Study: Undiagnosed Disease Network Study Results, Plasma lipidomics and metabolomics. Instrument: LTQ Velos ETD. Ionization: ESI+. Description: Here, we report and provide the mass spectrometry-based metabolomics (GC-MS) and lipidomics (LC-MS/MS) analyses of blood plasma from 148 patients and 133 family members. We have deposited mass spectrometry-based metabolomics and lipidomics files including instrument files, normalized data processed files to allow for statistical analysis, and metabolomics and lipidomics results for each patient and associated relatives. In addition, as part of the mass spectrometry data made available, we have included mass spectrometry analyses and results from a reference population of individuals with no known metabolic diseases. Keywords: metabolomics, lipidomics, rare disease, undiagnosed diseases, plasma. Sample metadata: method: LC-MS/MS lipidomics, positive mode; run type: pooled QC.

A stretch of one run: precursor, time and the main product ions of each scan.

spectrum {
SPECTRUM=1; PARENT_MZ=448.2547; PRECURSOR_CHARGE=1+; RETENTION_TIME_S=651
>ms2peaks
431.188 1.00
430.460 0.66
318.257 0.32
169.050 0.30
141.081 0.24
413.306 0.23
429.463 0.21
99.089 0.19
97.027 0.13
290.205 0.12
403.339 0.12
115.017 0.12
123.123 0.12
109.077 0.11
412.461 0.11
142.153 0.10
113.144 0.10
371.232 0.10
289.334 0.10
157.049 0.09
397.290 0.08
125.050 0.08
}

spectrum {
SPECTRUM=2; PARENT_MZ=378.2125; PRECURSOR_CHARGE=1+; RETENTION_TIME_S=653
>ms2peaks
360.294 1.00
361.284 0.61
99.022 0.54
248.166 0.48
97.112 0.38
157.070 0.35
115.130 0.33
101.114 0.30
111.037 0.27
123.121 0.26
113.053 0.24
141.107 0.24
142.076 0.18
109.122 0.17
318.349 0.16
155.129 0.13
342.389 0.13
231.170 0.13
343.143 0.11
85.079 0.11
171.069 0.11
359.378 0.11
}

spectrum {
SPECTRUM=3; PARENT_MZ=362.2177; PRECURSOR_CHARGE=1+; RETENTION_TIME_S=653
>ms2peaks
345.180 1.00
362.221 0.87
344.231 0.35
99.119 0.22
157.036 0.18
113.118 0.17
97.106 0.12
115.135 0.10
101.063 0.10
302.316 0.08
111.087 0.08
327.197 0.07
123.078 0.06
326.320 0.06
181.176 0.06
317.257 0.05
232.084 0.05
95.129 0.05
215.187 0.05
285.172 0.04
141.069 0.04
295.135 0.04
}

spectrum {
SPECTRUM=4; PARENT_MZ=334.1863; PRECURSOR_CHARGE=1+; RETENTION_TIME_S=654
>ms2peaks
317.182 1.00
316.283 0.61
157.026 0.32
169.049 0.31
97.103 0.29
113.080 0.27
299.123 0.25
101.065 0.23
99.118 0.23
109.068 0.18
115.009 0.18
171.149 0.16
215.113 0.16
274.176 0.14
111.051 0.12
186.975 0.11
149.083 0.11
204.020 0.10
298.120 0.10
292.214 0.10
151.092 0.09
123.152 0.09
}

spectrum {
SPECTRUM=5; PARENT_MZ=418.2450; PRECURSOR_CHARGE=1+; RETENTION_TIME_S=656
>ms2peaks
360.839 1.00
109.101 0.05
123.080 0.04
401.302 0.04
149.024 0.03
123.041 0.03
123.116 0.03
151.147 0.03
149.132 0.02
137.057 0.02
99.044 0.02
95.085 0.02
113.059 0.02
}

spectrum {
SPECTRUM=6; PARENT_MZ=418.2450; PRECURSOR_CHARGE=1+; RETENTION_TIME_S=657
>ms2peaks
401.251 1.00
402.271 0.25
363.163 0.20
359.223 0.20
361.171 0.10
195.137 0.10
275.246 0.09
265.239 0.07
331.382 0.07
373.305 0.06
383.285 0.06
375.213 0.06
345.198 0.06
127.123 0.06
391.383 0.05
271.109 0.05
123.078 0.05
330.776 0.05
384.201 0.05
293.113 0.05
307.258 0.05
377.253 0.05
}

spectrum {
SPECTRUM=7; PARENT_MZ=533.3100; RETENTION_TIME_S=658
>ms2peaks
515.397 1.00
524.956 0.35
497.474 0.26
516.288 0.24
403.287 0.19
473.399 0.18
475.306 0.13
445.402 0.10
498.313 0.07
487.524 0.06
457.339 0.05
415.775 0.05
489.251 0.05
491.374 0.05
459.281 0.04
474.336 0.04
431.518 0.03
363.271 0.03
417.478 0.03
293.241 0.03
479.977 0.03
255.193 0.03
}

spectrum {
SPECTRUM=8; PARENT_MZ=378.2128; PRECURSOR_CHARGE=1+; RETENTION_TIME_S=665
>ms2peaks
361.247 1.00
99.113 0.71
97.049 0.55
113.018 0.53
157.131 0.51
248.104 0.47
115.056 0.42
111.118 0.35
141.147 0.28
342.708 0.27
101.109 0.25
343.316 0.24
85.117 0.19
359.692 0.18
320.298 0.17
159.145 0.16
231.130 0.16
171.197 0.15
290.144 0.15
287.197 0.14
318.150 0.13
333.336 0.12
}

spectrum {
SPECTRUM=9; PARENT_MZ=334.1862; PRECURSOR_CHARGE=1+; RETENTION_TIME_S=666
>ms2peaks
317.142 1.00
316.202 0.89
97.071 0.37
101.127 0.36
171.134 0.31
169.116 0.30
113.105 0.27
299.222 0.26
123.138 0.19
149.151 0.18
111.105 0.17
167.072 0.16
157.161 0.16
274.092 0.13
115.135 0.12
131.096 0.11
215.147 0.10
271.276 0.10
155.105 0.09
109.128 0.08
207.260 0.08
217.980 0.08
}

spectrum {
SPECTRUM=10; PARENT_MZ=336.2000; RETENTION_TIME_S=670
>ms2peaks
318.267 1.00
319.202 0.37
248.227 0.12
222.229 0.09
113.107 0.08
285.145 0.08
123.088 0.07
290.206 0.07
276.163 0.07
97.095 0.06
137.183 0.05
274.294 0.04
109.107 0.04
173.189 0.04
162.124 0.04
292.193 0.04
178.075 0.04
139.094 0.04
115.089 0.04
215.110 0.04
131.132 0.04
189.137 0.04
}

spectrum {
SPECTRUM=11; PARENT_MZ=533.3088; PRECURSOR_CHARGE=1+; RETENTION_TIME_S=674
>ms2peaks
515.493 1.00
497.510 0.23
514.807 0.23
516.352 0.20
524.902 0.19
475.191 0.19
403.304 0.18
473.284 0.17
445.319 0.13
498.360 0.08
487.519 0.08
457.283 0.07
471.489 0.07
489.341 0.06
343.172 0.06
474.011 0.06
459.354 0.06
123.079 0.06
433.354 0.05
375.253 0.05
359.235 0.05
417.310 0.04
}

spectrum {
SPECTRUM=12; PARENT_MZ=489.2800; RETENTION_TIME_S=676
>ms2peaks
471.402 1.00
472.377 0.45
429.304 0.28
480.955 0.25
433.401 0.24
401.290 0.19
377.126 0.17
431.325 0.15
445.303 0.14
359.418 0.12
317.116 0.11
415.228 0.11
255.217 0.10
443.396 0.10
454.306 0.09
453.470 0.09
413.360 0.07
329.348 0.07
269.197 0.07
375.339 0.07
385.160 0.06
271.236 0.06
}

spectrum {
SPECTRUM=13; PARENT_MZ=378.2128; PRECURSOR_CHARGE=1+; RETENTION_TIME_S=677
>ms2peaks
360.241 1.00
361.184 0.69
97.084 0.52
99.104 0.39
157.116 0.39
248.114 0.39
113.125 0.36
115.124 0.35
343.222 0.34
123.162 0.30
141.101 0.27
318.181 0.26
198.106 0.20
142.113 0.20
109.047 0.19
310.317 0.17
342.278 0.15
155.159 0.15
341.296 0.14
111.068 0.14
231.182 0.13
171.119 0.13
}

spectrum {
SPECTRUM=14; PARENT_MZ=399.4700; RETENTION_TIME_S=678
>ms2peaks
199.073 1.00
299.162 0.35
143.010 0.15
101.096 0.13
267.120 0.12
123.042 0.09
296.294 0.07
381.316 0.07
98.984 0.06
181.083 0.06
195.100 0.05
125.000 0.05
137.058 0.05
353.321 0.04
311.148 0.04
243.099 0.04
183.064 0.04
209.080 0.04
269.134 0.03
283.116 0.03
223.093 0.03
213.055 0.03
}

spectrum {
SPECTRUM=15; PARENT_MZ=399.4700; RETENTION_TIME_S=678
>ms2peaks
299.165 1.00
199.063 0.13
381.290 0.13
311.271 0.06
353.304 0.04
339.154 0.03
267.135 0.03
376.406 0.02
269.131 0.02
255.151 0.02
}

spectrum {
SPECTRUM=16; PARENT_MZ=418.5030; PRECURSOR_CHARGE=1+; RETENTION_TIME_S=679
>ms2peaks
376.457 1.00
358.844 0.31
377.460 0.21
99.044 0.07
98.975 0.06
97.065 0.05
113.060 0.05
360.841 0.05
359.844 0.04
118.845 0.03
106.858 0.03
382.018 0.03
143.046 0.03
150.085 0.02
129.935 0.02
96.887 0.02
}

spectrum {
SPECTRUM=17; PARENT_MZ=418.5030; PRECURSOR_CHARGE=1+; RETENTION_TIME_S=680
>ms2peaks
358.441 1.00
359.426 0.15
401.208 0.15
376.445 0.08
377.391 0.04
400.276 0.04
383.243 0.03
}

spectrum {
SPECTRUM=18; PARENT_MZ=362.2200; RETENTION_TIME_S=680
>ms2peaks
345.194 1.00
344.287 0.41
99.079 0.21
97.116 0.15
113.084 0.12
157.129 0.10
302.352 0.10
327.237 0.10
115.149 0.09
232.243 0.07
141.141 0.06
243.253 0.06
215.174 0.06
275.135 0.06
303.244 0.05
295.216 0.05
304.168 0.04
299.206 0.04
317.210 0.04
300.258 0.03
326.395 0.03
137.028 0.03
}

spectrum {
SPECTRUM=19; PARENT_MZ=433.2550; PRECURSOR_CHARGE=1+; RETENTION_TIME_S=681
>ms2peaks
415.362 1.00
416.276 0.56
373.323 0.27
375.336 0.15
345.277 0.11
398.286 0.11
303.282 0.09
397.443 0.09
389.263 0.08
313.389 0.08
305.278 0.07
359.342 0.07
321.105 0.07
322.963 0.07
392.348 0.07
387.347 0.07
414.318 0.06
275.197 0.06
333.267 0.06
405.335 0.05
205.227 0.05
312.240 0.04
}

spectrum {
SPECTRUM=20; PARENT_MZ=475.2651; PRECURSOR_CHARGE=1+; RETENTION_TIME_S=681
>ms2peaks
419.250 1.00
325.329 0.75
457.244 0.75
434.534 0.57
458.347 0.39
415.338 0.17
387.246 0.15
440.269 0.12
433.525 0.11
417.381 0.11
363.166 0.10
345.272 0.10
439.455 0.08
429.184 0.08
285.247 0.07
431.315 0.07
343.221 0.07
255.209 0.06
401.254 0.06
466.505 0.06
413.328 0.06
418.281 0.06
}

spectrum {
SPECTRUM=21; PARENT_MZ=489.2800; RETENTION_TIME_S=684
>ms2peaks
471.372 1.00
472.291 0.40
480.837 0.29
377.102 0.28
429.141 0.21
317.123 0.19
359.154 0.17
431.309 0.17
401.177 0.16
443.354 0.13
453.268 0.12
454.287 0.11
415.282 0.09
433.229 0.08
413.290 0.08
445.422 0.07
253.088 0.07
329.329 0.06
357.154 0.06
375.204 0.06
389.351 0.06
180.973 0.05
}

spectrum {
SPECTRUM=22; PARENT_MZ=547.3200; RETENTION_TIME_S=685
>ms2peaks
529.461 1.00
530.399 0.37
487.392 0.26
489.291 0.17
528.513 0.16
417.274 0.16
511.415 0.13
512.341 0.12
459.376 0.12
503.434 0.11
485.463 0.07
501.431 0.07
433.344 0.07
245.025 0.06
502.674 0.06
471.295 0.05
431.124 0.05
347.265 0.05
447.247 0.05
488.496 0.05
443.263 0.05
504.777 0.05
}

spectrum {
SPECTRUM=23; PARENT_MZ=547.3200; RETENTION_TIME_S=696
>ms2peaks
529.489 1.00
530.414 0.44
487.268 0.29
489.422 0.22
528.674 0.22
417.273 0.21
503.366 0.12
512.269 0.10
459.478 0.10
511.440 0.09
415.218 0.08
538.607 0.07
501.365 0.07
433.277 0.07
263.108 0.06
341.257 0.06
403.234 0.06
405.358 0.06
373.199 0.06
485.538 0.06
473.361 0.06
470.338 0.05
}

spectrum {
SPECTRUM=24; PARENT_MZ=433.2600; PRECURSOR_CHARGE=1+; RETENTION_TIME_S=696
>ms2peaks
415.351 1.00
416.234 0.87
373.195 0.22
375.210 0.16
389.222 0.13
387.400 0.13
323.051 0.13
321.022 0.11
398.308 0.10
303.227 0.10
374.326 0.08
313.263 0.08
345.301 0.08
122.997 0.07
275.150 0.07
371.347 0.06
424.519 0.05
333.284 0.05
312.327 0.05
109.117 0.05
335.365 0.05
359.243 0.05
}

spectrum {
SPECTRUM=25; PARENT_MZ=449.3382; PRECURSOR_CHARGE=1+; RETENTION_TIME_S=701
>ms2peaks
431.343 1.00
432.254 0.27
389.266 0.24
335.136 0.16
319.187 0.15
391.343 0.13
403.314 0.12
413.254 0.10
349.271 0.09
291.171 0.08
361.310 0.07
440.443 0.07
123.139 0.07
414.279 0.07
407.261 0.06
387.092 0.06
295.107 0.05
305.293 0.05
239.149 0.05
279.189 0.05
318.263 0.04
205.163 0.04
}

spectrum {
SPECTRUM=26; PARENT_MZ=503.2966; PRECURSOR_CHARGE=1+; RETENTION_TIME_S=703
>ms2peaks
485.461 1.00
486.339 0.74
443.294 0.26
484.700 0.21
373.107 0.19
415.255 0.18
468.341 0.18
467.314 0.16
445.354 0.14
459.430 0.13
427.319 0.12
371.326 0.10
264.280 0.09
441.375 0.09
281.039 0.08
359.233 0.08
397.299 0.07
458.802 0.07
321.239 0.07
313.317 0.07
331.268 0.07
375.080 0.07
}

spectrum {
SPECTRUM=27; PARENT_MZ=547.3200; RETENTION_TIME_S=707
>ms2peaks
529.522 1.00
530.362 0.40
489.373 0.25
528.665 0.20
487.356 0.16
417.277 0.15
459.469 0.10
503.211 0.10
512.369 0.09
511.606 0.08
501.584 0.07
269.116 0.07
363.187 0.05
485.353 0.05
538.742 0.05
416.674 0.05
405.326 0.05
375.201 0.05
471.393 0.05
309.243 0.04
433.422 0.04
473.310 0.04
}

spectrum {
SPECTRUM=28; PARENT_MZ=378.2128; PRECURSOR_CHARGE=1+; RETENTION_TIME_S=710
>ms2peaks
360.308 1.00
361.160 0.84
99.051 0.70
157.178 0.60
248.244 0.49
97.121 0.47
115.155 0.45
113.094 0.44
101.051 0.43
111.040 0.41
123.079 0.27
141.103 0.27
343.108 0.24
109.103 0.20
191.048 0.20
142.149 0.19
342.347 0.18
332.376 0.13
318.217 0.11
304.232 0.11
213.112 0.10
137.066 0.10
}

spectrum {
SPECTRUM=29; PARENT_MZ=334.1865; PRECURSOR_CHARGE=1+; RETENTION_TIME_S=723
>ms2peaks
317.107 1.00
316.218 0.65
101.096 0.28
113.077 0.25
171.131 0.25
108.959 0.22
169.133 0.21
274.133 0.21
167.090 0.18
115.111 0.16
148.973 0.15
157.171 0.15
155.075 0.13
99.101 0.13
111.106 0.12
299.140 0.12
289.214 0.11
215.248 0.10
123.154 0.09
131.049 0.09
306.185 0.07
243.241 0.07
}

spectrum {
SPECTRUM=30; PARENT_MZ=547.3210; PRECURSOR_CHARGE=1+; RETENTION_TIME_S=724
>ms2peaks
529.422 1.00
530.350 0.47
417.206 0.27
487.264 0.21
528.337 0.17
459.350 0.13
489.384 0.13
512.351 0.10
511.278 0.10
503.309 0.09
471.422 0.07
538.620 0.07
470.176 0.06
501.458 0.05
375.291 0.05
485.429 0.05
519.627 0.05
377.132 0.05
453.434 0.05
295.208 0.04
213.180 0.04
447.427 0.04
}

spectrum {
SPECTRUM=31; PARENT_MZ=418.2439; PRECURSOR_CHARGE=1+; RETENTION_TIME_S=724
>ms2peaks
360.840 1.00
335.832 0.03
123.081 0.03
109.101 0.03
359.830 0.02
263.903 0.02
}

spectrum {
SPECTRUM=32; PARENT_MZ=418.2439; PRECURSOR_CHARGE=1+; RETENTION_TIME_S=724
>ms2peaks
401.277 1.00
402.246 0.39
361.100 0.21
359.183 0.21
363.169 0.16
383.286 0.15
331.229 0.11
375.311 0.10
373.390 0.09
123.151 0.09
384.231 0.09
410.775 0.08
361.977 0.08
275.221 0.07
289.221 0.07
293.270 0.06
195.171 0.06
319.104 0.05
377.187 0.05
349.142 0.05
400.226 0.05
313.371 0.04
}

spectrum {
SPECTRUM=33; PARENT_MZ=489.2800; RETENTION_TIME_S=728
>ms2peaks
471.379 1.00
377.158 0.59
480.846 0.51
317.056 0.43
472.379 0.36
429.338 0.17
453.375 0.13
359.370 0.13
431.192 0.13
470.513 0.11
401.233 0.09
454.316 0.09
445.291 0.08
443.405 0.07
255.138 0.07
329.130 0.06
357.120 0.06
283.163 0.06
303.310 0.05
335.257 0.05
389.423 0.05
376.217 0.05
}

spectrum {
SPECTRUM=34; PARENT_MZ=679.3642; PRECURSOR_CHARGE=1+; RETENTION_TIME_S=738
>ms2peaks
662.543 1.00
661.525 0.94
619.241 0.49
369.133 0.47
489.874 0.40
421.446 0.38
433.270 0.38
626.267 0.37
671.197 0.35
565.393 0.33
309.187 0.33
477.717 0.29
373.902 0.28
419.015 0.28
523.606 0.26
616.809 0.26
623.330 0.26
621.391 0.26
363.254 0.26
574.016 0.25
423.340 0.24
315.252 0.23
}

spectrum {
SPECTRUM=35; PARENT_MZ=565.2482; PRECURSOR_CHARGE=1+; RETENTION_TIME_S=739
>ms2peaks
509.186 1.00
335.135 0.19
271.186 0.10
453.123 0.07
279.171 0.05
215.124 0.04
547.245 0.04
241.241 0.03
}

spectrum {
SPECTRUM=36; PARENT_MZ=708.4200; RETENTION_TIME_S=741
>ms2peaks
690.585 1.00
691.575 0.60
621.492 0.42
673.411 0.42
650.515 0.40
648.222 0.32
578.291 0.23
381.249 0.22
579.032 0.21
689.475 0.21
535.369 0.18
323.313 0.17
607.311 0.16
577.040 0.15
428.157 0.14
520.288 0.14
435.209 0.13
589.228 0.13
649.404 0.12
636.453 0.11
672.378 0.11
655.471 0.11
}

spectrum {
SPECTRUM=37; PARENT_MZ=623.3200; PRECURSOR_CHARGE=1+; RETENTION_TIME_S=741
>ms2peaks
623.317 1.00
434.158 0.60
433.155 0.39
435.160 0.16
147.117 0.08
244.998 0.08
378.096 0.07
377.092 0.06
148.120 0.05
295.110 0.03
321.029 0.03
566.253 0.03
296.114 0.03
239.047 0.02
223.052 0.02
322.033 0.02
189.164 0.02
190.167 0.02
510.187 0.02
246.001 0.02
279.114 0.02
280.119 0.02
}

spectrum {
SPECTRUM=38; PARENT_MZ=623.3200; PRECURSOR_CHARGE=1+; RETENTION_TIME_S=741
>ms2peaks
567.270 1.00
566.290 0.44
511.213 0.27
510.229 0.21
336.210 0.10
272.237 0.10
434.163 0.10
271.221 0.09
335.133 0.08
337.164 0.07
433.263 0.07
242.220 0.07
565.343 0.06
241.193 0.06
273.285 0.06
509.221 0.04
243.179 0.04
280.198 0.04
}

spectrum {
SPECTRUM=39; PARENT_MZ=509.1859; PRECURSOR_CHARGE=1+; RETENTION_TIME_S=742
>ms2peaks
453.148 1.00
223.041 0.11
279.125 0.09
397.059 0.05
453.783 0.03
}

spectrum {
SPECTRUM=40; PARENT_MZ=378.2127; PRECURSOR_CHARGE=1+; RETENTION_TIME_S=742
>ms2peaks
361.278 1.00
360.196 1.00
97.135 0.66
318.238 0.60
99.095 0.59
248.170 0.55
113.101 0.44
157.052 0.36
101.094 0.36
111.076 0.30
141.115 0.23
115.113 0.23
342.265 0.21
171.086 0.20
131.062 0.19
95.052 0.18
343.310 0.16
109.128 0.16
85.078 0.14
123.135 0.14
290.253 0.12
316.356 0.12
}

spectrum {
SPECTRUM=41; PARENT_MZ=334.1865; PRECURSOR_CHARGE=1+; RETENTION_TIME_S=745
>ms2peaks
317.212 1.00
316.183 0.45
97.134 0.30
115.069 0.24
169.153 0.23
101.059 0.20
171.143 0.18
113.090 0.18
157.082 0.17
274.179 0.16
131.089 0.14
204.177 0.14
123.121 0.13
215.264 0.13
306.143 0.12
149.116 0.12
167.004 0.10
299.198 0.10
298.287 0.10
271.180 0.09
111.093 0.08
191.228 0.07
}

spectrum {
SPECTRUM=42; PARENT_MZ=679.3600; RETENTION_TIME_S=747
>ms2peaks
661.324 1.00
662.610 0.76
549.372 0.44
619.412 0.42
621.484 0.17
591.479 0.15
491.287 0.13
623.414 0.13
535.416 0.13
635.383 0.13
563.308 0.13
367.248 0.13
671.131 0.12
633.004 0.11
605.500 0.11
475.339 0.10
417.365 0.10
493.255 0.10
449.206 0.09
335.321 0.09
291.161 0.09
363.251 0.09
}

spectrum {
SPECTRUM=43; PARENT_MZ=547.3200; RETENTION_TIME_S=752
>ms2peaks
529.476 1.00
530.365 0.49
417.332 0.27
528.695 0.22
487.343 0.20
512.255 0.18
511.425 0.15
489.356 0.15
503.157 0.14
459.279 0.11
538.836 0.08
405.363 0.08
471.382 0.07
485.434 0.06
269.167 0.06
486.452 0.06
415.304 0.05
443.317 0.05
327.322 0.05
303.166 0.05
473.282 0.05
501.524 0.05
}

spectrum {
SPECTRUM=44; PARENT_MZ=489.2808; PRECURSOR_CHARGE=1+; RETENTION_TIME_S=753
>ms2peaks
471.254 1.00
480.793 0.58
472.209 0.35
377.092 0.24
317.155 0.13
429.152 0.12
454.346 0.11
431.227 0.11
359.236 0.10
453.395 0.10
401.239 0.09
443.388 0.07
447.519 0.06
445.406 0.06
335.241 0.05
329.214 0.05
461.360 0.05
433.341 0.05
407.219 0.05
321.144 0.05
412.268 0.04
283.125 0.04
}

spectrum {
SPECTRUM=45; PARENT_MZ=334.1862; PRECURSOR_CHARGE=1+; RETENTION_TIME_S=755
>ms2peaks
317.142 1.00
316.254 0.61
97.115 0.29
101.077 0.27
113.061 0.26
171.111 0.26
274.251 0.20
115.006 0.19
169.038 0.19
157.111 0.16
99.094 0.16
123.131 0.14
167.162 0.14
149.011 0.14
204.101 0.13
276.212 0.13
109.093 0.13
299.128 0.12
215.226 0.09
141.161 0.09
111.057 0.09
152.141 0.09
}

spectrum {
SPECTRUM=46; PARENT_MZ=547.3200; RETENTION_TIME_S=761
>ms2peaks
529.462 1.00
530.383 0.48
417.274 0.24
487.405 0.24
528.525 0.19
489.194 0.18
512.286 0.15
459.440 0.11
538.811 0.10
511.413 0.10
503.334 0.10
485.453 0.08
357.227 0.07
433.342 0.06
473.283 0.06
447.247 0.06
443.314 0.05
419.276 0.05
133.127 0.05
471.302 0.05
303.138 0.04
305.301 0.04
}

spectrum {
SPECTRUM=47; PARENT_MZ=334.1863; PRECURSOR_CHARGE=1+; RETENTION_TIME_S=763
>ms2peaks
317.248 1.00
316.295 0.61
101.103 0.37
97.117 0.33
113.108 0.28
171.153 0.27
156.953 0.26
299.165 0.23
123.120 0.22
99.027 0.19
274.280 0.19
167.113 0.17
204.108 0.17
149.098 0.14
115.117 0.14
141.146 0.13
109.119 0.12
215.114 0.11
111.097 0.11
298.135 0.11
153.180 0.11
169.176 0.10
}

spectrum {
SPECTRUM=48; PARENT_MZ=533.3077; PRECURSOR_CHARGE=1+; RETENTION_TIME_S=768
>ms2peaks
515.351 1.00
524.830 0.44
473.676 0.30
516.285 0.29
475.068 0.25
403.224 0.17
498.290 0.15
497.434 0.13
487.378 0.10
445.287 0.09
472.992 0.09
457.341 0.07
459.454 0.06
433.320 0.06
333.210 0.06
458.717 0.06
488.818 0.05
435.290 0.05
491.586 0.05
527.434 0.05
343.248 0.05
347.176 0.05
}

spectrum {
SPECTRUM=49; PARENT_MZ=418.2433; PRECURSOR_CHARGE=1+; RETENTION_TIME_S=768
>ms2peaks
360.840 1.00
149.024 0.11
123.080 0.07
109.101 0.04
149.133 0.04
123.118 0.04
401.299 0.03
95.085 0.03
99.044 0.03
265.101 0.02
191.069 0.02
292.717 0.02
260.244 0.02
263.900 0.02
265.315 0.02
}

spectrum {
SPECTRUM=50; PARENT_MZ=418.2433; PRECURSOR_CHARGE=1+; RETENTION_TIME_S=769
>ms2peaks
401.343 1.00
402.257 0.44
275.245 0.25
293.191 0.20
363.255 0.19
359.188 0.15
361.172 0.15
331.329 0.13
400.296 0.07
373.407 0.07
384.259 0.07
377.163 0.06
305.132 0.05
195.197 0.05
149.046 0.05
391.444 0.05
307.192 0.05
263.245 0.05
123.069 0.05
177.223 0.05
261.249 0.04
277.275 0.04
}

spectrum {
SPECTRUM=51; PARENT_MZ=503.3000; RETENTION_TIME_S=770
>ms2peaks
485.246 1.00
486.398 0.63
494.602 0.19
468.413 0.18
443.301 0.16
415.273 0.16
457.282 0.15
445.282 0.14
467.416 0.13
441.200 0.11
373.331 0.11
459.473 0.10
421.206 0.10
283.203 0.09
429.340 0.09
427.213 0.08
177.166 0.07
264.298 0.07
377.267 0.07
405.028 0.06
492.283 0.06
255.225 0.06
}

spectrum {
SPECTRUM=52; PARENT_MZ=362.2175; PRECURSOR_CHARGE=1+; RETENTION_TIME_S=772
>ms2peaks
345.183 1.00
362.222 0.89
344.162 0.21
113.080 0.17
99.063 0.16
157.173 0.14
97.124 0.11
302.217 0.10
101.088 0.09
327.188 0.08
115.125 0.07
232.165 0.06
303.236 0.06
109.105 0.06
123.052 0.05
320.162 0.05
285.211 0.03
141.120 0.03
295.222 0.03
326.254 0.03
255.247 0.03
260.280 0.03
}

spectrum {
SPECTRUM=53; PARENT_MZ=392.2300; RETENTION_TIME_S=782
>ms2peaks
149.023 1.00
150.027 0.51
167.033 0.10
113.060 0.10
99.044 0.07
97.064 0.07
201.888 0.06
196.110 0.06
93.955 0.06
109.133 0.05
240.995 0.05
122.148 0.05
}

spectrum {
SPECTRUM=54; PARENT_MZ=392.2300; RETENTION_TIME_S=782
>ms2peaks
149.036 1.00
375.202 0.81
280.176 0.80
374.285 0.64
150.094 0.62
279.095 0.56
113.139 0.43
261.215 0.24
166.999 0.18
357.303 0.17
157.071 0.14
114.135 0.13
329.280 0.12
71.087 0.11
262.222 0.11
123.091 0.10
109.081 0.10
334.368 0.10
97.060 0.09
341.203 0.09
348.067 0.07
168.037 0.07
}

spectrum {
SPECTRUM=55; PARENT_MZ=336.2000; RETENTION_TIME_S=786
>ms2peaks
318.209 1.00
101.060 0.76
138.091 0.66
318.253 0.64
222.149 0.59
123.081 0.54
164.105 0.49
327.924 0.39
324.787 0.36
}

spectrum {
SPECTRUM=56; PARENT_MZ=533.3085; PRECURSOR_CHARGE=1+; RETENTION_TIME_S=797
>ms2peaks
515.435 1.00
524.891 0.72
473.241 0.43
516.412 0.39
475.195 0.29
498.221 0.22
497.424 0.21
403.288 0.21
459.304 0.16
445.268 0.15
457.254 0.12
514.689 0.11
473.979 0.10
416.113 0.08
343.203 0.08
419.313 0.08
471.479 0.07
277.305 0.07
501.197 0.07
487.433 0.07
345.177 0.07
269.024 0.07
}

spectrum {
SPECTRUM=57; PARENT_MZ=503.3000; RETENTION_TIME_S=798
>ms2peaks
503.301 1.00
133.086 0.45
264.269 0.34
255.123 0.18
123.080 0.18
371.205 0.17
123.042 0.16
253.141 0.16
215.001 0.12
126.972 0.12
436.376 0.12
281.780 0.12
183.108 0.11
110.125 0.11
178.797 0.11
222.190 0.10
95.963 0.09
}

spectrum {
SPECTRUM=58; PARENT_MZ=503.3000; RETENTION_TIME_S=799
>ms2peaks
503.305 1.00
485.375 0.34
486.274 0.23
443.347 0.09
445.260 0.06
484.692 0.05
373.220 0.05
415.251 0.05
468.277 0.04
494.898 0.04
459.283 0.03
457.244 0.03
313.093 0.03
492.362 0.03
494.118 0.03
371.150 0.03
387.015 0.03
447.272 0.03
264.301 0.02
311.126 0.02
377.161 0.02
286.103 0.02
}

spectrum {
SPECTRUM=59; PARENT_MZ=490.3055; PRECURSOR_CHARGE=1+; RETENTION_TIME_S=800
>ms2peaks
473.406 1.00
474.359 0.29
431.352 0.24
403.361 0.20
433.192 0.12
455.337 0.12
472.422 0.10
456.277 0.09
361.159 0.08
447.411 0.08
391.234 0.08
123.096 0.06
445.446 0.06
435.264 0.06
449.320 0.06
239.232 0.06
482.975 0.06
305.251 0.05
286.225 0.05
321.370 0.04
319.333 0.04
375.355 0.04
}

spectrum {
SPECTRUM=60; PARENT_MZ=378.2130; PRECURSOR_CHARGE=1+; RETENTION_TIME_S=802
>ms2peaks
361.244 1.00
360.323 0.87
99.048 0.74
97.123 0.59
156.981 0.51
113.046 0.47
115.118 0.45
141.071 0.42
248.267 0.40
123.128 0.33
101.084 0.31
111.134 0.30
318.162 0.25
343.287 0.23
359.209 0.17
139.046 0.16
342.227 0.15
125.095 0.15
137.105 0.14
195.181 0.14
169.049 0.14
142.071 0.13
}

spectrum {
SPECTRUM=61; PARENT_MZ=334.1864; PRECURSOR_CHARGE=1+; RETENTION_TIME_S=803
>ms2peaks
317.206 1.00
316.366 0.66
169.180 0.35
157.069 0.34
171.145 0.33
101.141 0.29
299.265 0.23
113.137 0.22
257.227 0.19
109.145 0.18
274.293 0.16
215.120 0.16
267.238 0.16
298.231 0.12
123.128 0.11
155.122 0.11
125.126 0.11
99.133 0.10
241.290 0.10
271.246 0.08
260.291 0.08
152.156 0.07
}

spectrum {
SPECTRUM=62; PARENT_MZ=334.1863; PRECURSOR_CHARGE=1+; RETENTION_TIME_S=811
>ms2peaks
317.193 1.00
316.264 0.66
169.181 0.37
171.069 0.28
101.073 0.25
115.134 0.23
99.066 0.22
299.317 0.21
167.177 0.19
149.053 0.18
274.272 0.17
113.096 0.15
139.138 0.15
141.166 0.15
109.106 0.14
111.102 0.14
157.166 0.13
257.266 0.12
215.206 0.10
227.006 0.09
243.188 0.08
131.116 0.08
}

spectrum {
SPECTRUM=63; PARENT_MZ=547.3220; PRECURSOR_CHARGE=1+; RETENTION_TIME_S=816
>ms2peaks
529.282 1.00
530.302 0.48
417.226 0.21
487.240 0.19
489.215 0.15
459.352 0.15
512.449 0.13
511.357 0.11
485.442 0.09
503.522 0.08
501.588 0.08
470.426 0.08
305.145 0.07
538.808 0.06
303.292 0.06
488.184 0.06
473.219 0.05
433.325 0.05
391.441 0.05
443.308 0.05
471.482 0.05
447.316 0.05
}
